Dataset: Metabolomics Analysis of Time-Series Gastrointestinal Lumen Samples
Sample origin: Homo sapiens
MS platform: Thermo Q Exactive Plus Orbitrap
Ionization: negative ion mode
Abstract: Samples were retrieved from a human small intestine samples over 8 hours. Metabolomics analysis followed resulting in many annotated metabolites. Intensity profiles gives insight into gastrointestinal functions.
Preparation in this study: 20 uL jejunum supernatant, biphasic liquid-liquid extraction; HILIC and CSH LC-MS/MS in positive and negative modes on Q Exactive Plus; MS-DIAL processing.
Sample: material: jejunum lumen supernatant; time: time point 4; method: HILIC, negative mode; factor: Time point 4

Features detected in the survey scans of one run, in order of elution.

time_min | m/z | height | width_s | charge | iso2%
5.65 | 61.815 | 5.1e5 | 3 | - | -
5.65 | 559.329 | 2.0e5 | 3 | 1 | -
5.65 | 139.082 | 1.6e5 | 3 | - | -
5.65 | 61.926 | 1.6e5 | 3 | - | -
5.65 | 61.816 | 1.5e5 | 3 | - | -
5.66 | 526.313 | 5.6e5 | 3 | 1 | -
5.66 | 65.013 | 2.3e5 | 4 | - | -
5.66 | 476.277 | 1.3e5 | 3 | 1 | -
5.66 | 111.007 | 1.2e5 | 4 | - | -
5.66 | 100.932 | 4.0e5 | 5 | - | -
5.66 | 560.234 | 2.9e5 | 2 | 1 | -
5.66 | 69.903 | 1.3e5 | 2 | - | -
5.66 | 169.833 | 1.1e5 | 2 | - | -
5.66 | 167.835 | 9.9e4 | 2 | - | -
5.67 | 61.987 | 2.0e5 | 2 | - | -
5.67 | 435.250 | 1.8e5 | 2 | 1 | -
5.67 | 87.007 | 1.3e5 | 8 | - | -
5.68 | 243.043 | 3.9e5 | 4 | 1 | 4
5.68 | 142.997 | 3.3e5 | 2 | 1 | -
5.69 | 154.035 | 4.8e5 | 2 | - | -
5.69 | 117.018 | 2.0e5 | 3 | - | -
5.69 | 189.003 | 1.4e5 | 3 | - | -
5.69 | 115.019 | 8.7e4 | 16 | - | -
5.70 | 433.235 | 3.3e5 | 2 | 1 | -
5.70 | 103.002 | 3.3e5 | 3 | - | -
5.70 | 161.008 | 1.6e5 | 9 | - | -
5.70 | 252.572 | 1.5e5 | 3 | 2 | -
5.70 | 278.605 | 9.4e4 | 4 | 2 | -
5.70 | 524.267 | 8.4e4 | 2 | - | -
5.71 | 469.181 | 1.9e5 | 3 | 1 | -
5.71 | 313.131 | 1.5e5 | 3 | 1 | 29
5.71 | 115.013 | 8.6e4 | 7 | - | -
5.71 | 154.035 | 5.6e5 | 1 | - | -
5.72 | 409.235 | 2.3e5 | 3 | 1 | -
5.72 | 201.025 | 1.2e5 | 6 | - | -
5.73 | 129.018 | 3.1e5 | 3 | - | -
5.73 | 111.007 | 1.7e5 | 10 | - | -
5.73 | 65.013 | 1.7e5 | 2 | - | -
5.73 | 72.992 | 9.7e4 | 34 | - | -
5.74 | 241.118 | 1.6e5 | 5 | 1 | -
5.75 | 140.984 | 1.1e5 | 5 | - | -
5.75 | 194.044 | 8.4e4 | 4 | - | -
5.75 | 297.118 | 4.4e5 | 3 | 1 | -
5.75 | 111.030 | 2.3e5 | 17 | - | -
5.75 | 287.089 | 1.8e5 | 3 | 1 | 27
5.75 | 387.165 | 1.3e5 | 3 | 1 | -
5.75 | 281.050 | 9.3e4 | 7 | - | -
5.76 | 151.025 | 6.4e5 | 3 | 1 | -
5.76 | 478.316 | 5.8e5 | 4 | 1 | 5
5.76 | 286.621 | 5.7e5 | 2 | 2 | -
5.76 | 142.997 | 4.0e5 | 6 | - | -
5.76 | 129.018 | 3.7e5 | 14 | 1 | -
5.76 | 99.007 | 3.3e5 | 14 | - | -
5.76 | 512.267 | 3.1e5 | 2 | 1 | -
5.76 | 254.014 | 1.6e5 | 31 | - | -
5.77 | 85.028 | 1.0e5 | 23 | - | -
5.77 | 464.277 | 8.6e4 | 2 | 1 | -
5.77 | 173.008 | 3.8e5 | 9 | - | -
5.77 | 112.984 | 3.6e5 | 8 | - | -
5.77 | 299.053 | 1.1e5 | 2 | - | -
5.78 | 313.131 | 2.0e5 | 2 | 1 | 32
5.78 | 469.181 | 1.5e5 | 2 | - | -
5.78 | 591.352 | 1.4e5 | 2 | 1 | -
5.78 | 287.076 | 1.1e5 | 3 | - | -
5.78 | 464.300 | 2.8e5 | 4 | 1 | 5
5.79 | 611.369 | 1.2e5 | 2 | 1 | -
5.79 | 250.071 | 1.1e5 | 4 | - | -
5.79 | 100.932 | 3.7e5 | 15 | - | -
5.80 | 160.840 | 5.1e5 | 3 | 1 | 95
5.80 | 620.303 | 4.3e5 | 3 | 1 | 11
5.80 | 197.807 | 3.0e5 | 2 | - | -
5.80 | 482.292 | 2.6e5 | 2 | 1 | -
5.80 | 584.232 | 2.6e5 | 3 | 1 | -
5.80 | 195.809 | 2.3e5 | 2 | - | -
5.80 | 257.818 | 2.1e5 | 2 | - | -
5.80 | 255.821 | 2.1e5 | 2 | - | -
5.80 | 293.087 | 1.9e5 | 4 | 1 | -
5.80 | 307.626 | 1.7e5 | 3 | 2 | -
5.80 | 301.626 | 1.6e5 | 2 | 2 | -
5.80 | 199.804 | 1.5e5 | 2 | - | -
5.80 | 70.155 | 1.4e5 | 3 | - | -
5.80 | 164.835 | 1.4e5 | 3 | - | -
5.80 | 607.309 | 1.3e5 | 2 | 1 | -
5.80 | 62.472 | 1.3e5 | 2 | - | -
5.80 | 169.832 | 9.8e4 | 2 | - | -
5.80 | 167.835 | 9.3e4 | 2 | - | -
5.80 | 339.092 | 9.1e4 | 4 | 1 | -
5.80 | 376.634 | 8.6e4 | 2 | 2 | -
5.80 | 259.815 | 8.4e4 | 2 | - | -
5.81 | 480.308 | 4.8e5 | 2 | 1 | -
5.81 | 65.013 | 1.7e5 | 5 | - | -
5.81 | 560.234 | 1.4e5 | 2 | 1 | -
5.81 | 547.181 | 1.1e5 | 2 | 1 | -
5.81 | 114.029 | 9.0e4 | 4 | - | -
5.82 | 329.063 | 1.2e5 | 5 | - | -
5.82 | 527.212 | 8.8e4 | 2 | 1 | -
5.82 | 243.050 | 3.6e5 | 5 | 1 | -
5.82 | 478.292 | 3.2e5 | 2 | 1 | -
5.82 | 211.071 | 1.1e5 | 6 | - | -
5.82 | 167.033 | 1.0e5 | 4 | - | -
5.83 | 473.275 | 6.4e5 | 3 | 1 | 5
5.84 | 154.035 | 4.6e5 | 7 | - | -
5.84 | 227.999 | 1.5e5 | 33 | - | -
5.84 | 281.050 | 9.6e4 | 9 | - | -
5.85 | 657.330 | 9.0e4 | 2 | 1 | -
5.85 | 526.302 | 8.4e4 | 3 | 1 | -
5.86 | 476.277 | 6.3e5 | 2 | 1 | -
5.86 | 103.002 | 1.9e5 | 2 | - | -
5.86 | 509.310 | 1.4e5 | 3 | 1 | -
5.87 | 276.035 | 1.6e5 | 10 | - | -
5.87 | 514.283 | 3.1e5 | 3 | 1 | -
5.87 | 300.618 | 9.0e4 | 2 | 2 | -
5.87 | 258.025 | 8.5e4 | 11 | - | -
5.88 | 371.097 | 2.3e5 | 3 | 1 | -
5.88 | 355.166 | 2.2e5 | 3 | 2 | -
5.88 | 278.605 | 1.4e5 | 3 | 2 | -
5.88 | 361.068 | 1.4e5 | 3 | 1 | 30
5.88 | 140.984 | 1.0e5 | 8 | - | -
5.89 | 103.002 | 1.7e5 | 3 | - | -
5.90 | 261.061 | 3.2e5 | 6 | 1 | -
5.90 | 572.325 | 3.2e5 | 3 | 1 | 6
5.90 | 542.314 | 2.1e5 | 3 | 1 | -
5.90 | 275.103 | 2.0e5 | 3 | 1 | -
5.90 | 517.219 | 1.7e5 | 2 | 1 | 29
5.90 | 201.039 | 8.6e4 | 6 | - | -
5.91 | 266.605 | 3.4e5 | 2 | 2 | -
5.91 | 552.375 | 1.5e5 | 2 | 1 | -
5.91 | 558.328 | 1.2e5 | 3 | 1 | -
5.92 | 378.215 | 4.1e5 | 3 | 1 | 30
5.92 | 296.099 | 1.0e5 | 4 | - | -
5.92 | 140.984 | 1.0e5 | 2 | - | -
5.92 | 368.105 | 3.1e5 | 23 | - | -
5.92 | 87.007 | 1.7e5 | 18 | - | -
5.92 | 194.044 | 1.3e5 | 4 | - | -
5.92 | 160.060 | 8.8e4 | 9 | - | -
5.92 | 335.151 | 8.3e4 | 2 | 2 | -
5.93 | 154.035 | 3.5e5 | 11 | - | -
5.93 | 308.634 | 1.9e5 | 2 | 2 | -
5.93 | 465.248 | 9.1e4 | 2 | 1 | -
5.93 | 136.862 | 2.3e5 | 37 | - | -
5.93 | 103.002 | 1.6e5 | 4 | - | -
5.93 | 190.927 | 1.3e5 | 35 | - | -
5.93 | 146.937 | 1.3e5 | 36 | - | -
5.93 | 253.092 | 1.0e5 | 4 | - | -
5.94 | 65.013 | 1.5e5 | 7 | - | -
5.94 | 84.007 | 1.4e5 | 23 | - | -
5.94 | 163.060 | 1.3e5 | 4 | - | -
5.94 | 478.316 | 9.1e4 | 3 | 1 | -
5.95 | 61.987 | 3.2e5 | 23 | - | -
5.96 | 325.030 | 9.6e4 | 3 | 2 | -
5.96 | 126.903 | 8.7e4 | 30 | - | -
5.96 | 116.927 | 3.6e5 | 20 | - | -
5.96 | 221.065 | 2.5e5 | 4 | 1 | -
5.96 | 257.042 | 2.2e5 | 4 | 1 | 36
5.98 | 140.009 | 5.0e5 | 2 | - | -
5.98 | 101.023 | 1.4e5 | 27 | - | -
5.98 | 336.158 | 4.2e5 | 2 | 2 | -
5.98 | 100.932 | 3.4e5 | 7 | - | -
5.98 | 553.227 | 1.8e5 | 2 | 1 | -
5.98 | 350.150 | 1.5e5 | 2 | 1 | -
5.98 | 140.984 | 9.6e4 | 4 | - | -
5.99 | 551.321 | 2.2e5 | 2 | 1 | -
6.00 | 140.009 | 5.5e5 | 5 | 1 | -
6.00 | 479.063 | 8.4e4 | 7 | - | -
6.01 | 214.995 | 1.6e5 | 34 | - | -
6.01 | 114.029 | 1.2e5 | 11 | - | -
6.01 | 97.003 | 2.5e5 | 10 | - | -
6.01 | 250.018 | 1.4e5 | 11 | - | -
6.01 | 325.935 | 1.1e5 | 12 | - | -
6.01 | 498.328 | 9.2e4 | 2 | 1 | -
6.01 | 327.932 | 8.5e4 | 11 | - | -
6.02 | 355.166 | 3.4e5 | 2 | 2 | -
6.02 | 457.081 | 8.5e4 | 6 | 1 | -
6.04 | 526.246 | 6.5e5 | 3 | 1 | 4
6.04 | 623.160 | 1.0e5 | 3 | 1 | -
6.04 | 262.619 | 1.0e5 | 3 | 2 | -
6.06 | 419.227 | 2.0e5 | 2 | 1 | -
6.06 | 87.007 | 1.5e5 | 15 | - | -
6.07 | 491.227 | 3.5e5 | 2 | 1 | 5
6.08 | 94.979 | 4.2e5 | 2 | - | -
6.09 | 328.161 | 4.6e5 | 2 | 2 | -
6.09 | 489.212 | 2.9e5 | 2 | 1 | -
6.09 | 289.056 | 1.5e5 | 5 | 1 | -
6.09 | 368.133 | 1.3e5 | 2 | 1 | -
6.09 | 175.023 | 1.3e5 | 7 | - | -
6.09 | 510.251 | 1.1e5 | 2 | 1 | -
6.09 | 215.019 | 9.0e4 | 4 | - | -
6.09 | 363.080 | 1.2e5 | 2 | - | -
6.10 | 413.276 | 2.4e5 | 2 | 1 | -
6.11 | 180.051 | 3.0e5 | 3 | 1 | -
6.11 | 61.987 | 2.7e5 | 3 | - | -
6.11 | 465.248 | 2.6e5 | 3 | 1 | -
6.12 | 116.927 | 3.8e5 | 3 | - | -
6.12 | 112.984 | 4.2e5 | 8 | - | -
6.12 | 190.071 | 2.1e5 | 3 | 1 | -
6.12 | 359.061 | 8.4e4 | 4 | - | -
6.13 | 215.031 | 6.0e5 | 9 | 1 | 31
6.13 | 179.055 | 1.5e5 | 9 | - | -
6.13 | 226.048 | 1.0e5 | 3 | - | -
6.13 | 329.063 | 9.0e4 | 7 | - | -
